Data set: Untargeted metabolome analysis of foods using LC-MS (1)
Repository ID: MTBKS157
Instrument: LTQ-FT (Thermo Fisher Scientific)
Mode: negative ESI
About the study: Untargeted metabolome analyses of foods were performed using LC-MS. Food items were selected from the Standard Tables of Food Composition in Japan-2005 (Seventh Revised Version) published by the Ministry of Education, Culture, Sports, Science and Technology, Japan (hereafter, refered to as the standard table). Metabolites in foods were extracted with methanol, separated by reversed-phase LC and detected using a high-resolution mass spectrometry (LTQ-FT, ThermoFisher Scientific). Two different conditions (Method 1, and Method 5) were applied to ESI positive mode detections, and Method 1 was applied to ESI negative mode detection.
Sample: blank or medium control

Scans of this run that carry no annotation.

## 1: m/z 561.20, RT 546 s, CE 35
415.17 11
465.20 46
472.81 55
498.88 41
504.94 74
514.81 100
516.02 66
525.81 43
530.08 35
532.68 62
538.07 15
538.68 35
546.17 43
551.90 50

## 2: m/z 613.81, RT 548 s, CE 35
479.85 8
533.39 12
559.89 23
567.91 14
581.30 8
590.54 100
591.46 44
596.61 29
604.24 21

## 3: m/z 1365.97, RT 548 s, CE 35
1206.34 100
1366.21 98

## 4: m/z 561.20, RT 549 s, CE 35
427.15 13
455.78 43
470.91 18
475.88 46
486.87 36
493.29 13
506.08 31
514.88 100
515.80 25
516.98 9
517.95 13
528.98 42
530.78 80
537.96 28
542.81 40
544.11 34
551.56 59

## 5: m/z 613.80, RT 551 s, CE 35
458.39 25
470.07 13
476.54 56
511.81 9
566.70 19
567.78 43
568.78 16
586.17 100
590.41 71
591.39 11
595.85 16
613.58 28

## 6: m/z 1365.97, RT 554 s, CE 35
791.52 100

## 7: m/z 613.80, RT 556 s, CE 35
438.85 20
484.08 12
496.07 51
523.99 70
554.82 21
567.46 41
569.79 39
585.95 16
587.51 83
590.18 100
591.41 16
595.61 79

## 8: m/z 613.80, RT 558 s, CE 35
433.81 15
522.63 21
523.92 67
538.75 20
541.85 71
551.87 35
567.82 48
578.07 10
581.80 14
590.17 100
595.60 57
596.30 25
604.27 26

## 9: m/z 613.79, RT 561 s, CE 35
484.93 11
523.92 67
539.86 34
566.42 31
567.96 24
570.75 70
581.51 85
590.21 20
591.74 30
592.45 16
595.39 34
596.28 34
604.73 35
605.81 100

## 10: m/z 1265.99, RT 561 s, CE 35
1006.36 25
1106.08 100

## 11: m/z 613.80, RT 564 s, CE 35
308.11 20
523.92 25
540.75 21
541.66 100
568.83 15
570.56 22
583.37 10
590.21 80

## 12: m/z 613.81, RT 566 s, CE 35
525.58 12
540.08 15
550.41 100
567.48 28
577.37 16
581.73 44
587.70 15
604.46 40

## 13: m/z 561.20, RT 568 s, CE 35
414.90 8
486.82 8
498.79 40
514.92 21
517.62 35
522.72 17
532.88 5
537.67 9
538.51 47
542.78 100
551.58 73
552.62 10

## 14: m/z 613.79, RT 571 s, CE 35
523.89 93
552.89 12
555.83 19
567.13 93
567.85 32
568.90 19
569.73 22
583.21 50
590.86 27
596.01 100
604.82 22

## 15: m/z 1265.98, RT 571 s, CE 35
1105.82 100
1219.42 18

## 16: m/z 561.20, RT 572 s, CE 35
514.85 100

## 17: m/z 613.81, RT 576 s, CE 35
262.05 43
323.01 11
422.09 22
433.68 5
482.74 35
495.79 31
524.00 21
535.87 15
561.58 11
567.72 53
585.48 14
591.47 100
596.84 10

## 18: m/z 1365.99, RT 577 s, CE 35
1206.49 31
1245.22 100
1275.30 34

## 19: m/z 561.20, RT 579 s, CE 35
369.67 25
429.23 10
486.98 10
492.89 13
514.98 100
515.77 44
529.69 68
531.33 42
535.70 12
538.09 37
542.88 53
543.85 62
551.86 88
552.54 58

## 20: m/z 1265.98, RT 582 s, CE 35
1106.08 100
1246.03 28

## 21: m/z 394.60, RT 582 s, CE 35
224.41 21
251.18 30
321.12 9
331.00 45
347.96 23
348.81 100
351.00 20
364.51 60
377.19 57

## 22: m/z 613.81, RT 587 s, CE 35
495.96 19
524.01 74
551.92 18
567.59 35
571.99 20
581.41 28
585.73 21
590.50 100
592.19 40
604.42 9
605.33 26

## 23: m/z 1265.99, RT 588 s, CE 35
906.19 14
1105.74 100

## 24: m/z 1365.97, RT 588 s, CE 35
1344.42 100

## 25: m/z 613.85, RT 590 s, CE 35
567.85 37
569.73 52
585.65 25
595.23 64
604.30 100

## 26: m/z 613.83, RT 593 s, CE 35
467.86 15
469.31 75
479.63 44
523.96 62
567.45 100
568.66 35
569.61 52
581.75 15
582.35 94
583.67 29
592.09 44
595.29 12
605.89 29

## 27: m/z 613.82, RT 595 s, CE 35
325.99 12
460.25 21
520.57 42
527.41 35
552.76 9
556.50 10
566.80 19
567.77 14
569.49 42
576.89 21
589.65 22
590.26 30
591.63 100
594.94 11
604.63 12
605.70 14

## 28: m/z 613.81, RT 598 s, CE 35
352.94 24
497.74 46
526.73 30
541.91 26
550.75 41
551.84 22
561.25 19
567.51 97
569.68 61
570.67 22
590.17 25
591.01 39
591.79 24
598.64 100

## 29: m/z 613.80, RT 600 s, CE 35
304.80 54
356.99 21
433.07 20
494.99 14
542.00 33
557.75 23
566.96 99
569.90 31
570.58 11
581.61 36
583.25 81
587.11 100
589.68 38
590.50 91
595.93 9
598.82 22

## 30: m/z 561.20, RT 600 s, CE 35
429.78 12
456.03 14
470.51 30
487.79 16
504.63 25
505.70 23
515.11 63
516.82 74
518.12 7
528.60 100
537.38 19
542.92 16
548.76 25

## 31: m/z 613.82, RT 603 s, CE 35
566.78 24
568.02 43
584.03 14
590.22 72
591.22 66
595.72 8
596.92 100

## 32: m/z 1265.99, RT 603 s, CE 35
450.14 9
1105.97 100

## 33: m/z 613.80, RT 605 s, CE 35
480.68 16
485.29 100
522.62 44
545.40 77
553.04 24
553.99 25
560.11 13
566.81 13
577.71 29
581.62 47
590.48 17
605.29 17

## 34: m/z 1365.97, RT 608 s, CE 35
1125.62 100

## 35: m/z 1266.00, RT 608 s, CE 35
724.41 9
794.38 16
1005.96 77
1105.83 85
1106.47 18
1186.48 50
1244.07 100

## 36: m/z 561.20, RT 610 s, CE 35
470.89 25
479.58 24
486.52 12
494.01 9
497.11 17
515.44 19
517.41 63
519.87 35
531.37 23
532.71 45
537.10 72
538.42 53
543.89 15
552.15 100
552.88 26

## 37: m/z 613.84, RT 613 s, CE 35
305.71 7
410.25 51
523.91 36
537.83 24
545.17 15
547.94 9
567.47 20
569.63 43
575.98 38
590.45 43
595.23 40
595.99 100
597.29 10

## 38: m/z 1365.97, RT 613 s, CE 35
1346.16 100

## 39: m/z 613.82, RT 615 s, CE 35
307.86 23
476.52 11
537.77 12
540.87 15
552.22 21
557.61 16
567.77 77
579.29 10
581.83 60
591.24 71
591.90 100
604.87 36
605.82 41

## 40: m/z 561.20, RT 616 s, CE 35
358.30 11
473.76 10
492.84 32
504.69 32
514.94 76
515.94 44
521.45 14
537.85 100
540.04 26
542.23 8
543.98 75
545.78 22
552.42 54
553.14 37
561.58 44

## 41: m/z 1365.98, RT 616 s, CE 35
1319.20 100

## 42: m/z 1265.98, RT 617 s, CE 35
392.18 11
925.06 4
956.13 4
1105.59 12
1106.19 100

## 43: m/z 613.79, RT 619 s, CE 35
436.01 44
467.91 40
469.99 58
523.84 44
545.72 93
550.23 48
552.75 15
558.03 56
567.21 34
567.88 16
570.00 100
585.04 61
590.32 96
595.76 21
596.86 22

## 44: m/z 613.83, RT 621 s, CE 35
418.77 16
499.04 44
523.82 6
529.89 45
545.99 50
549.98 57
567.85 72
569.86 100
577.65 32
584.60 30

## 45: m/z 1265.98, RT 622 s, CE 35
492.13 23
684.29 42
853.61 21
1106.44 61
1129.11 29
1153.08 100
1246.09 51

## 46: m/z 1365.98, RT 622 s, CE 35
1206.15 100

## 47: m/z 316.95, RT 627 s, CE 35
113.11 3
180.89 17
245.39 2
248.91 100
272.95 3
298.79 2

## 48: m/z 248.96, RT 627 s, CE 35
112.89 100
161.12 2
180.87 14
202.87 5
205.15 2
219.05 2
221.10 1
230.78 2

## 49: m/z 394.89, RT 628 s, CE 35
191.01 6
258.95 33
326.86 100
349.06 5
351.31 1

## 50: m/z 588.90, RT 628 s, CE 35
181.02 1
248.72 4
316.88 14
384.72 9
452.70 100
504.40 2
520.81 33
542.54 3
552.20 1

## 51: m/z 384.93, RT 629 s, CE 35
113.13 3
180.74 5
248.90 100
311.04 2
316.78 57
338.79 14
340.99 1
367.07 1
367.71 3
385.11 2

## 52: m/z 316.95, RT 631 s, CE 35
112.94 7
136.95 1
180.85 11
245.41 3
246.97 1
248.88 100
270.88 4
272.93 2

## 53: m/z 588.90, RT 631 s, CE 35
249.02 2
316.79 35
384.64 15
385.27 1
409.04 2
452.79 100
499.20 2
505.26 2
520.79 48
542.83 7
560.67 8

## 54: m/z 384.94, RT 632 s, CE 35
113.07 2
136.90 2
180.88 5
248.89 100
316.28 12
316.88 91
338.96 9
340.98 16
357.06 7
366.10 8

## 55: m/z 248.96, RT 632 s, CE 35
112.94 100
180.30 2
180.93 16
195.89 2
203.06 7
204.94 3
221.35 2
231.08 1

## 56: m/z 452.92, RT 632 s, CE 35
180.84 1
248.70 8
316.88 100
332.16 1
384.89 40
390.96 2
406.73 2
424.79 2

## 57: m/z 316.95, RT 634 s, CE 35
112.92 2
180.96 17
228.79 1
248.96 100
270.99 13
280.81 3
299.01 1

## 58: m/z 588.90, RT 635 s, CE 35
249.18 4
316.93 5
384.73 9
452.09 5
452.83 100
520.71 35
542.84 4
559.00 7
566.16 11

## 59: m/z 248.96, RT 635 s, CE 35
112.99 100
141.01 2
164.81 1
180.88 22
203.09 3
204.72 3
231.14 2

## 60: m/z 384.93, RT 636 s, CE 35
112.82 5
181.05 4
248.24 8
248.95 81
301.14 2
316.31 11
316.96 100
338.88 30
340.86 7
356.78 1
367.08 3

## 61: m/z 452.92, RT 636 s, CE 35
249.05 4
316.88 100
384.78 62
391.55 9

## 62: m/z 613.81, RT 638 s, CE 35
379.82 32
562.02 40
591.81 100
595.71 44

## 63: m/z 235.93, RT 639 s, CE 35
101.93 2
145.89 100
147.93 4
189.88 1
191.60 18
192.32 3
221.17 6

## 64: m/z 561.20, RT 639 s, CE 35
411.69 9
424.75 72
465.88 24
472.87 6
474.68 9
477.95 19
492.68 100
494.37 5
514.77 17
542.98 15
552.07 28

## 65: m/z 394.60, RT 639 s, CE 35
190.89 9
251.14 11
258.83 37
311.20 18
326.61 36
327.21 100
349.84 46
371.05 51
375.79 11

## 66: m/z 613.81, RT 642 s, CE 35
477.02 10
477.81 20
544.10 16
567.87 100

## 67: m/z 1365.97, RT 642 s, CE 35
1206.14 76
1333.74 100

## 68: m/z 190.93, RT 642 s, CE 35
146.88 100

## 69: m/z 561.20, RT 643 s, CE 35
424.90 11
472.96 16
486.88 11
493.01 48
493.93 22
498.81 30
514.91 42
543.02 100

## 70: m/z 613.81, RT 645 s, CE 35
529.09 37
545.90 12
567.12 16
567.81 12
577.91 12
595.13 17
598.62 18
604.32 100
605.11 50
613.84 54

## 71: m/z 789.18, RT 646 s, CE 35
380.94 22
696.86 51
704.71 29
721.32 12
771.41 26
774.53 100

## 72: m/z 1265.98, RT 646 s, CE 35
1006.29 17
1106.01 100
1129.69 5

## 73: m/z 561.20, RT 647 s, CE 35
470.90 11
492.68 100
493.89 22
514.89 51
516.98 41
517.78 39
537.94 28
542.90 22
543.95 9
551.46 27

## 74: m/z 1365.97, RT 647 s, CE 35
567.57 100
